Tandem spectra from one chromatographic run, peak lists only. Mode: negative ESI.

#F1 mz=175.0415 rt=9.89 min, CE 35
58.0278	107
59.0118	53
60.0345	251
61.0185	124
71.0116	69
88.0381	999
90.0449	67
114.0173	170
114.0447	59
115.0013	152
130.0485	54
131.0802	144
132.0553	234
158.0344	50

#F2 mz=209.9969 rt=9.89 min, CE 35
51.0444	38
56.9783	471
68.9935	90
83.9892	65
94.9261	52
108.9839	97
111.1501	46
121.0268	45
144.0367	52
166.9717	999

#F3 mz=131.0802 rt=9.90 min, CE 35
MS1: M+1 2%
71.0117	111
88.0381	999
114.0175	46
115.0013	259
131.0803	34

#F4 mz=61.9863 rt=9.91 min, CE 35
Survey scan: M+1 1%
55.5863	17
56.8346	18
61.9863	999

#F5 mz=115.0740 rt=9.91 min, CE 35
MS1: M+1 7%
59.0117	27
71.0117	330
71.0479	12
72.0068	22
72.0150	10
72.0342	28
73.0183	46
83.0116	261
115.0741	999

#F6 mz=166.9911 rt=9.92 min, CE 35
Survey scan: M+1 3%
68.9936	999
166.9912	57

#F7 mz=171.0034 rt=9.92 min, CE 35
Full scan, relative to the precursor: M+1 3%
57.9737	155
58.9942	38
78.9568	999
86.0046	53
96.9674	78
127.0737	36
137.0155	36
155.9797	39
171.0042	202

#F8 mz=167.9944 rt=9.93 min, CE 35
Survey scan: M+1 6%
68.9936	999
69.9969	32

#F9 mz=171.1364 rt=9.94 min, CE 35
57.9737	129
58.9941	38
78.9568	999
86.0047	42
96.9673	73
127.0738	45
171.1365	508

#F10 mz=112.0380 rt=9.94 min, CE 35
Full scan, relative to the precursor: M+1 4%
68.0484	361
68.9936	999
78.9568	267
84.0431	51
112.0379	39

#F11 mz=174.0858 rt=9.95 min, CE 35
58.0278	310
59.0118	154
59.0311	41
71.0116	64
88.0381	999
89.0414	38
96.9907	40
112.0379	54
114.0173	174
115.0013	150
130.0486	231
131.0525	35
131.0802	395
156.0276	49

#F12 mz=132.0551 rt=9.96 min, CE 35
71.0117	130
88.0381	999
89.0413	37
114.0172	53
115.0013	281

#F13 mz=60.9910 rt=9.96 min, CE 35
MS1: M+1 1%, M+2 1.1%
60.9911	999

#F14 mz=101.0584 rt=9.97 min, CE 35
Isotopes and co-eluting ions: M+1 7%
56.9938	40
57.0325	5
60.9910	18
101.0585	999

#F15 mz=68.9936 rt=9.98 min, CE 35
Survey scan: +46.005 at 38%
50.0016	7
68.9936	999

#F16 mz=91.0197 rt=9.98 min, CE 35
59.9652	51
74.9886	999
75.9600	80
75.9881	32
91.0198	351

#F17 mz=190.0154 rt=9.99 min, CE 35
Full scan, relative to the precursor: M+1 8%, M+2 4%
58.9941	449
68.0484	371
84.0432	48
87.0064	37
102.9835	182
111.0062	54
112.0380	999
113.0417	52
120.0432	92
121.0272	33
129.0533	31
146.0257	95
164.0331	43
190.0140	59

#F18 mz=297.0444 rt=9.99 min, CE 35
92.9989	36
149.0070	940
150.0069	68
223.0267	53
264.9821	481
265.9817	90
281.0131	313
282.0130	50
282.9924	116
297.0445	999

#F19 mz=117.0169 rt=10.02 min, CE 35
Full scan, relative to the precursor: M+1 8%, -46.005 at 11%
73.0273	999
74.0137	42
74.0218	149
74.0307	65
99.0064	74
117.0169	248

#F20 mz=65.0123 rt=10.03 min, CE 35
64.0046	16
65.0124	999

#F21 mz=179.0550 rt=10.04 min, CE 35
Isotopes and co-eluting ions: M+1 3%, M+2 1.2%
60.0345	587
61.0185	245
74.0217	70
90.0448	600
91.0481	999
100.0008	45
116.0514	54
117.0273	246
117.0549	43
118.0113	211
134.0620	300
135.0652	135
161.0444	87
179.0550	324

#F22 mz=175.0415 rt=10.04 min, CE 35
58.0278	94
59.0118	47
60.0345	256
61.0185	121
71.0117	69
88.0381	999
90.0448	71
114.0173	166
114.0447	54
115.0013	152
130.0486	50
131.0801	64
132.0552	228
158.0344	50

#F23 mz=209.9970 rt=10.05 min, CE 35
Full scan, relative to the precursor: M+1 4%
56.9784	401
68.9936	177
78.9569	300
80.9630	39
83.9890	52
104.9938	30
108.9842	60
122.0703	117
166.0515	48
166.9718	999
170.9835	34

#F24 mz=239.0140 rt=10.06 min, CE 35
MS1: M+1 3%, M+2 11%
64.9503	50
74.0048	546
86.0224	101
91.0196	60
117.9946	40
120.0101	999
120.9941	38
151.9821	119
223.0258	537
224.0261	84

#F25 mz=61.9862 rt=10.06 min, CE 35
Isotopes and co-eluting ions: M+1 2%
60.9911	999
61.9863	422

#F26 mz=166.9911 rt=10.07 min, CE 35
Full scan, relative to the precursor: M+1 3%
68.9936	999
166.9913	59

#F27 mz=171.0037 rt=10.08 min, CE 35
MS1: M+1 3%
78.9568	999
96.9672	62
171.0040	170

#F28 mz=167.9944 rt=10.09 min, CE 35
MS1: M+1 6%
68.9936	999
69.9969	31

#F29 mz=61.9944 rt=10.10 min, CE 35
60.9911	999
61.9863	502

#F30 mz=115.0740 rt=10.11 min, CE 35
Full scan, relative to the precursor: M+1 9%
59.0117	15
61.0539	8
70.0552	118
71.0117	213
83.0116	194
86.0497	10
101.9445	9
102.9191	8
115.0741	999

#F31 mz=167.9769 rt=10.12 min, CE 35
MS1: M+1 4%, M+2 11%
68.9936	999

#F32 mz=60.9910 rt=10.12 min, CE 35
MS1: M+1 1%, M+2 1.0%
60.9911	999

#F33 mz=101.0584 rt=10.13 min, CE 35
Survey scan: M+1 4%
56.9938	51
57.0324	8
60.9910	16
101.0585	999

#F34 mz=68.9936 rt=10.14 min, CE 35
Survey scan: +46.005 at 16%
50.0017	12
68.9936	999

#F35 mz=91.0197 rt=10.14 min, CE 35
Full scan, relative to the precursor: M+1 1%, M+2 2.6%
59.9652	45
74.9885	999
75.9600	185
75.9881	40
91.0198	621

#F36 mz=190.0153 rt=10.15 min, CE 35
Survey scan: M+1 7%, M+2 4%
58.9941	242
68.0484	272
102.9836	100
112.0380	999
113.0411	58
146.0252	60

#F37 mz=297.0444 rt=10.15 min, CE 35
92.9991	37
149.0070	999
150.0068	85
223.0258	51
264.9820	488
265.9821	99
281.0132	230
282.0135	55
282.9923	110
297.0445	639

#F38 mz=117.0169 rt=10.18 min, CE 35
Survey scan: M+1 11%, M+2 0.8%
73.0273	999
74.0308	69
99.0064	79
117.0170	260

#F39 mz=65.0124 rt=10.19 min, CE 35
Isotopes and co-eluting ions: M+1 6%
64.0046	14
64.9504	24
65.0124	999

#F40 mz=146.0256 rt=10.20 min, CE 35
57.0326	123
58.9941	37
85.0272	274
101.0221	180
102.0537	79
103.0377	234
128.0329	41
129.0169	999

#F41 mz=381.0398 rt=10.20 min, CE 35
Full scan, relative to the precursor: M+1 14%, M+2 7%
68.0484	104
112.0380	999
113.0412	40
190.0157	90

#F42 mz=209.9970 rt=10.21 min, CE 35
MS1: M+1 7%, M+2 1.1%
68.9936	687
78.9568	999
80.9629	687
96.9672	112
104.9934	126
121.0271	86
122.0698	377
123.0419	76
142.9904	82
166.0520	104
166.9718	126
166.9911	387
170.9860	93
183.9332	71

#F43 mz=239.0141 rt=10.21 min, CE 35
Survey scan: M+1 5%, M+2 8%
64.9504	56
74.0048	595
86.0225	93
117.9944	49
120.0101	999
151.9819	121
223.0258	67

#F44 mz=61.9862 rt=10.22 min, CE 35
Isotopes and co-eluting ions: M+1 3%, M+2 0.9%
60.9911	999
61.9863	491

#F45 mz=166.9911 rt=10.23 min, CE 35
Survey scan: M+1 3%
68.9936	999
166.9911	72

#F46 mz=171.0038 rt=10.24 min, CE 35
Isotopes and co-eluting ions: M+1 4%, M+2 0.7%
78.9568	999
96.9673	73
171.0040	151

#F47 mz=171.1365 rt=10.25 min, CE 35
78.9569	999
96.9674	75
171.1366	115

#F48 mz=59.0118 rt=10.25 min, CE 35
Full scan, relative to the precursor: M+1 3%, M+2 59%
57.9737	12
59.0118	999

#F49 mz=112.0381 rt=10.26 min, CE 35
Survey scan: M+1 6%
68.0485	999
68.9936	178
69.0518	38
84.0432	115
112.0382	75

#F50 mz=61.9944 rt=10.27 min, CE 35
60.9911	999
61.9863	556

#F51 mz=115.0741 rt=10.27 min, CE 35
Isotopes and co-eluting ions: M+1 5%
59.0118	27
68.0482	27
70.0552	192
70.9812	37
71.0117	172
71.0481	10
74.0047	29
83.0116	244
84.0430	8
86.0498	24
98.0051	9
115.0741	999

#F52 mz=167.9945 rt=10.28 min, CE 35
68.9936	999
80.9452	39
86.0225	56

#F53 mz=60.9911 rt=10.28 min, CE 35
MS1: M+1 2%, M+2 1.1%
60.9911	999

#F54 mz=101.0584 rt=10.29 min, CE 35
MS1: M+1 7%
56.9938	19
60.9911	10
101.0585	999

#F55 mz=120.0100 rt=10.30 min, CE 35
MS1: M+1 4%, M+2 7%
75.0340	497
76.0373	161
79.9551	152
93.0323	999
120.0096	96

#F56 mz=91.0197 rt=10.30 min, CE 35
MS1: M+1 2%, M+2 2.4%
59.9653	48
74.9886	999
75.9600	56
75.9882	43
91.0198	315

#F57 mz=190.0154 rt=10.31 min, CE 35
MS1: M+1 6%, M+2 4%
58.9941	275
68.0484	228
84.0432	38
102.9835	131
112.0380	999
113.0414	62
146.0258	79

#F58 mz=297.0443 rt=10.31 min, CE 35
92.9988	43
149.0070	999
150.0068	62
223.0259	75
264.9820	478
265.9822	89
281.0135	280
282.0125	55
282.9926	120
297.0444	820

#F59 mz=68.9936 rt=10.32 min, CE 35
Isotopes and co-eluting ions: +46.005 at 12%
50.0017	6
68.9936	999

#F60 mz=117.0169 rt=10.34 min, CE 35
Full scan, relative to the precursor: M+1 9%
73.0273	999
74.0047	35
74.0306	66
99.0064	85
117.0169	251

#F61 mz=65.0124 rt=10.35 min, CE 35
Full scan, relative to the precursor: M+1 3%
64.0045	16
65.0124	999

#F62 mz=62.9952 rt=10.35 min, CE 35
61.9863	999
62.9952	94

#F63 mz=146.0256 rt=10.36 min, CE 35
57.0326	110
85.0272	260
101.0220	181
102.0537	35
103.0377	231
129.0169	999

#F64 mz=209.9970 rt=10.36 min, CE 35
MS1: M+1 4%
56.9958	62
68.9936	738
78.9568	999
79.9551	70
80.9628	122
104.9932	86
120.9936	321
122.0697	681
122.9730	94
166.0517	154
166.9917	466
170.9848	144
192.9878	96

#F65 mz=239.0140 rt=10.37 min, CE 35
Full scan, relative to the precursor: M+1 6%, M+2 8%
74.0048	399
86.0225	70
117.9944	36
120.0101	999
151.9821	136

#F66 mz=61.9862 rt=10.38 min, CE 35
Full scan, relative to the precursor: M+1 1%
60.9911	999
61.9863	458

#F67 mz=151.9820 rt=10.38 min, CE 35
60.0426	45
64.9504	368
71.9893	66
74.0048	999
80.9630	59
86.0225	155
88.0378	55
89.0407	41
105.0355	49
107.0512	56
133.0303	98
134.0336	141

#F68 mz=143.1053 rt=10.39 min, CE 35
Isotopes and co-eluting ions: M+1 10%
51.9438	10
78.9977	12
98.0047	10
99.0068	11
99.0427	26
99.9235	82
100.0202	19
100.0378	14
143.1053	999

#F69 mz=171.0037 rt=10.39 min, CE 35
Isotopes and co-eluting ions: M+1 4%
78.9568	999
96.9672	82
171.0041	145

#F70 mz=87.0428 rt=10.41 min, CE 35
65.8969	21
79.8861	22
87.0429	999

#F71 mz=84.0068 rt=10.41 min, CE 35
57.0326	999

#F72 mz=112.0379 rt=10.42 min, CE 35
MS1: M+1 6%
68.0484	999
68.9936	547
84.0432	129
112.0378	131

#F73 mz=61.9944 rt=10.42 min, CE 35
60.9911	999
61.9863	474

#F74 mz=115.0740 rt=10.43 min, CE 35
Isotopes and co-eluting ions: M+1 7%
59.0119	17
62.0122	17
70.0550	33
71.0117	146
71.9890	21
74.0052	17
83.0116	212
98.1196	15
115.0740	999

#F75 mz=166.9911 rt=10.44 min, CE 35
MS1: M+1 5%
68.9936	999
166.9913	93

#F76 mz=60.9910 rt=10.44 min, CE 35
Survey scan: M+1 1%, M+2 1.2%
60.9911	999

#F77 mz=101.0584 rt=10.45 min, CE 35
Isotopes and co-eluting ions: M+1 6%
56.9938	44
60.9909	14
101.0585	999

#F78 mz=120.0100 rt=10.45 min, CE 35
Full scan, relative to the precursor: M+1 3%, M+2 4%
75.0340	693
76.0373	268
79.9551	328
93.0323	999
101.0129	52
120.0100	127

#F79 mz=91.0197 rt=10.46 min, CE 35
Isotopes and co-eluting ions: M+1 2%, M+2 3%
59.9653	48
74.9886	999
75.9600	98
75.9881	41
91.0198	399

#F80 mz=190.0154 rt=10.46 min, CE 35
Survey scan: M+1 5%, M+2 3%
58.9941	205
68.0484	326
84.0431	50
102.9834	83
112.0380	999
120.0431	50
146.0255	49

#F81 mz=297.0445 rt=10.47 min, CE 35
78.9568	64
92.9990	56
96.9674	31
149.0071	999
150.0067	69
223.0253	61
264.9821	391
265.9822	68
281.0132	243
282.0138	38
282.9924	143
297.0444	609

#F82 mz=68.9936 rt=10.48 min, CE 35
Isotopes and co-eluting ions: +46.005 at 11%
68.0121	13
68.0484	6
68.9936	999

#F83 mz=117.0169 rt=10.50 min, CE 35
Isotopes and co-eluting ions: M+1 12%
73.0273	999
74.0306	65
99.0064	95
117.0170	257

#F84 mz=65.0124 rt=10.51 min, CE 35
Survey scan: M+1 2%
64.0046	13
65.0124	999

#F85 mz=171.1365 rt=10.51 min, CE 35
78.9568	999
96.9673	99
171.1365	417

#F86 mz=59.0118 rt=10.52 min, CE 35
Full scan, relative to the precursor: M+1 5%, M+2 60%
57.9737	13
59.0118	999

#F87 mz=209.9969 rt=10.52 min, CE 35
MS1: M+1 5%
50.9527	103
67.0013	102
68.9935	661
71.0116	198
78.9570	885
80.9156	134
121.0277	144
122.0700	448
122.9732	999
150.9682	117
166.9922	146

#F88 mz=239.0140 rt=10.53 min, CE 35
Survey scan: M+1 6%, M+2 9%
64.9504	109
74.0048	973
86.0225	182
117.9944	55
120.0101	999
151.9820	124
223.0256	63

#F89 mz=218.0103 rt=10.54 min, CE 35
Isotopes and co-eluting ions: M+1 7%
58.9940	114
69.0324	182
70.0276	117
74.0046	82
96.0432	999
104.0331	96
114.0177	39
120.0099	129
130.9783	42
140.0329	837
141.0365	37
166.0123	85
174.0203	259
218.0110	99

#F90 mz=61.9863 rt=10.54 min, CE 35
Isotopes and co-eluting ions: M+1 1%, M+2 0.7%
53.7452	19
61.9863	999

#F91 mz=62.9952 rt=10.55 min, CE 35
61.9863	999
62.9953	84

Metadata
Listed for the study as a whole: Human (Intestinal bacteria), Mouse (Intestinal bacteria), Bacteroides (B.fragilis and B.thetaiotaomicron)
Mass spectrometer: Thermo Q-Exactive HF
Run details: material: microbial cells; treatment: 13C-labelled inulin tracer; time: 24 h; method: HILIC-HRMS
Project: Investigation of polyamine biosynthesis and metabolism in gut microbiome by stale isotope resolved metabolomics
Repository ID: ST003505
